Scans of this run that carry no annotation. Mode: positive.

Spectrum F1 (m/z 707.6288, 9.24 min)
strong (>30%): 689.6867 707.6245
medium (5-30%): 184.0707 368.3400 384.3327 425.3731 429.2368 640.6240
weak (<5%): 185.0744 215.1774 243.2133 283.2345 285.2557 320.3289 321.3309 322.3392 360.3507 407.3578 407.3744 671.6903 689.6450 690.7148

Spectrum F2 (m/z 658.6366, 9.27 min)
strong (>30%): 640.6253
medium (5-30%): 360.3491 658.6412

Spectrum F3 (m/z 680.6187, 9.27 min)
strong (>30%): 680.6170
medium (5-30%): 607.3873 662.6694 663.4511
weak (<5%): 292.2985 293.3019 439.2014 495.2625 551.3251 644.6583 678.4415

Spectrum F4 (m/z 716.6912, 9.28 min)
strong (>30%): 716.6810
medium (5-30%): 59.0633 369.3567 575.4979 699.5945
weak (<5%): 363.2969 575.5276 601.4932 634.6033 698.5829 699.5708 699.6187

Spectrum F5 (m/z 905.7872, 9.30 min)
strong (>30%): 905.7811
medium (5-30%): 588.5010 870.7565
weak (<5%): 59.0636 341.0194 355.0692 429.0862 576.5092 587.4931 589.5181 590.5214 601.5162 602.5215 603.5315 604.5358 605.5314 606.5480 616.5317 852.7537 869.7198 887.7783 888.7650

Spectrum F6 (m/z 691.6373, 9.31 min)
strong (>30%): 301.1408 413.2650
medium (5-30%): 409.3786
weak (<5%): 383.3350

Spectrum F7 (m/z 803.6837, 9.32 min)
strong (>30%): 413.2647 803.6812
weak (<5%): 59.0633 301.1405 405.3032 433.3480 547.4670 577.5108 603.5400 743.5820 743.6318 785.7180 786.7438

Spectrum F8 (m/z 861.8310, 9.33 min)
strong (>30%): 844.7094 861.8297
medium (5-30%): 88.1130 550.4874 561.4548 561.4853 562.4533 563.4673 575.4961 576.4976 577.5129 578.5243 589.5112 591.4964 592.4939 601.5074 602.5208 603.5220 603.5491 604.5350 756.7271 843.7515

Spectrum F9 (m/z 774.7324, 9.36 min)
strong (>30%): 522.5227 756.7178 774.7225
medium (5-30%): 264.2663 502.4962 540.5311
weak (<5%): 184.0726 236.2357 474.4643 505.4171 519.4429 520.5160 757.6459

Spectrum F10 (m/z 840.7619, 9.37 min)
strong (>30%): 549.4844 551.4991 840.7545
medium (5-30%): 521.4508 566.4792 567.4871 579.5272 805.7192 823.7350
weak (<5%): 553.5033 577.5180

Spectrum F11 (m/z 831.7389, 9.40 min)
strong (>30%): 831.7305
medium (5-30%): 532.4679 534.4865 549.4846 575.4979 577.5162 814.7238
weak (<5%): 265.2552 313.2761 501.4697 521.4572 547.4528 551.5029 560.4399 562.5124 563.5146 576.5152 724.3564 813.6928 813.7253 814.6534 814.7807

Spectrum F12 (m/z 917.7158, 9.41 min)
strong (>30%): 604.5352 618.5139 882.7573
medium (5-30%): 575.5004 576.5035 599.4984 600.5029 602.5125 603.5294 617.5096 628.5345 630.5497 864.7422 900.7659
weak (<5%): 339.2888 601.5152 627.5328

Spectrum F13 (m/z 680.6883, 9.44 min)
strong (>30%): 607.3890 663.4512 680.6877
medium (5-30%): 495.2633 551.3278 662.6755
weak (<5%): 439.2014

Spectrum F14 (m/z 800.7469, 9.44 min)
strong (>30%): 782.7356 800.7396
medium (5-30%): 264.2672 494.4874 500.4826 502.4923 522.5227 531.4373
weak (<5%): 262.2516 477.3894 518.4922 520.5118 533.4516 540.5411 545.4539 548.5370 783.6747

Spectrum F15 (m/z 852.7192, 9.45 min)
strong (>30%): 563.4979 577.5181 579.4963
medium (5-30%): 535.4681 537.4857 551.4932 553.4506 565.5050 578.5220 591.5339 607.5257 835.6839 835.7222
weak (<5%): 313.2720 339.2847 549.4858 561.4849 581.5002 593.5134 817.7244

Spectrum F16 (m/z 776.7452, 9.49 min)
strong (>30%): 522.5211 776.7361
medium (5-30%): 477.3906 494.4902 505.4212 507.4373 512.4981 540.5341 758.7335
weak (<5%): 266.2836 284.2940 479.4058 491.4024 504.5103 519.4362 520.5077 533.4523 538.5154 545.4547 547.4706 561.4828 603.5298

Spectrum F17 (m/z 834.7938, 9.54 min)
strong (>30%): 549.4846 817.7315
medium (5-30%): 88.1133 521.4525 534.4809 535.4866 547.4689 575.4996 577.5159 603.5331
weak (<5%): 551.4978 589.4792

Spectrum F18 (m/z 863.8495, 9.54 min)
strong (>30%): 564.4689 603.5319 604.5364 863.8435
medium (5-30%): 88.1130 549.4853 550.4907 563.4702 565.4733 576.5060 577.5165 578.5214 591.5184 846.7264
weak (<5%): 225.1834 339.2895 575.4973 590.4880 758.7354

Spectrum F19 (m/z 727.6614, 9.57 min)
strong (>30%): 727.6605
medium (5-30%): 453.3969 454.3969 468.4112 481.4251 482.4274 495.4392 496.4408 509.4537 510.4590 524.4737 692.6506
weak (<5%): 314.2762 439.3778 440.3714 452.4031 467.4013 523.4689 537.4927 538.4946 566.5097 710.6599

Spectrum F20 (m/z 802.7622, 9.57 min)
strong (>30%): 784.7509 802.7523
medium (5-30%): 264.2687 502.4954 520.5056 522.5226 531.4377 533.4550 538.5155 540.5325 547.4697
weak (<5%): 284.2945 479.4092 503.4091 505.4250 507.4407 519.4375 545.4531 559.4710 561.4889 573.4859 785.6639

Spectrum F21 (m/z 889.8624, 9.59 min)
strong (>30%): 889.8585
medium (5-30%): 88.1129 575.4991 576.5040 577.5101 578.5197 589.4850 590.4764 591.4955 602.5219 603.5281 604.5344 616.4998 784.7501 802.7685 854.7283 872.7369
weak (<5%): 550.4809 592.4886 606.5491 617.5115 618.5111

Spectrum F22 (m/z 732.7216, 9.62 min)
strong (>30%): 184.0723 369.3505 714.7084
medium (5-30%): 346.3434 347.2563 348.3595 696.7006 715.5995 732.7143
weak (<5%): 125.0018 329.2500

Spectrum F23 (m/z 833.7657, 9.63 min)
strong (>30%): 534.4860 816.7360
medium (5-30%): 59.0637 549.4848 550.4897 560.5126 562.5099 575.5016 576.5020 577.5251 578.5225 579.5408 816.6450 831.0448
weak (<5%): 184.0739 522.4585 532.4694 534.4206 562.4341 573.4894 616.5059 798.6791

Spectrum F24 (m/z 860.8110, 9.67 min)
strong (>30%): 549.4849 575.4998 577.5157 843.7022
medium (5-30%): 88.1133 313.2726 339.2870 547.4686 561.4489 573.4863 587.4615 589.4774 825.6932
weak (<5%): 311.2559 569.4513 603.5328

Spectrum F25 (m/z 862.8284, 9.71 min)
strong (>30%): 549.4842 563.4651 575.5003 577.5156 603.5274
medium (5-30%): 88.1133 339.2895 547.4705 550.4845 551.4923 576.4973 578.5215 579.5216 589.4800 591.4947 845.7131
weak (<5%): 59.0638 313.2737 521.4566 523.4716 761.5858 827.6976

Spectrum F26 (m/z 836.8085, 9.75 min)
strong (>30%): 549.4850 577.5145
medium (5-30%): 88.1135 819.7074
weak (<5%): 537.4451 551.5032 563.4648

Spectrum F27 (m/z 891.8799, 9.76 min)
strong (>30%): 891.8751
medium (5-30%): 88.1139 577.5151 578.5178 591.4952 592.4962 603.5295 604.5345 618.5079 804.7755 874.7490
weak (<5%): 522.5206 545.4562 546.4547 574.4892 576.5037 593.5117 617.5133 619.5255 620.4758 622.4880 856.7485

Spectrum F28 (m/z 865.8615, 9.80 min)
strong (>30%): 88.1140 565.4755 566.4857 577.5139 578.5137 605.5422 606.5586 797.6580 848.7429
medium (5-30%): 521.4478 521.4662 550.4868 551.4961 552.5029 575.5042 576.5003 579.5115 579.5383 591.4847 592.4944 604.5507 783.6338

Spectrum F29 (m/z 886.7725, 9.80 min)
strong (>30%): 573.4836 575.4985 577.5148 869.7128
medium (5-30%): 88.1137 313.2716 339.2853 587.4619 599.5039 601.5154 603.5311 613.4798 851.7028
weak (<5%): 257.1888 551.5023 563.4559 605.5473 617.5026 705.5654

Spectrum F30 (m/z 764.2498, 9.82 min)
strong (>30%): 102.1294 465.3930 493.4224 495.4626 519.4289 521.4533 663.4607
medium (5-30%): 184.0661 184.0804 237.2241 495.4415 547.4819 579.5242 607.3936 623.4975 623.5153
weak (<5%): 60.0877 371.3684

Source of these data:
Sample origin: Homo sapiens
Genotype: empty vector
Time: 24 hours
Treatment: BSA-oleic acid
Dose: 200 uM
Strain: HuH-7_Lok
Medium: delipidated serum DMEM
Method: positive mode QTOF
Material: cells
Title: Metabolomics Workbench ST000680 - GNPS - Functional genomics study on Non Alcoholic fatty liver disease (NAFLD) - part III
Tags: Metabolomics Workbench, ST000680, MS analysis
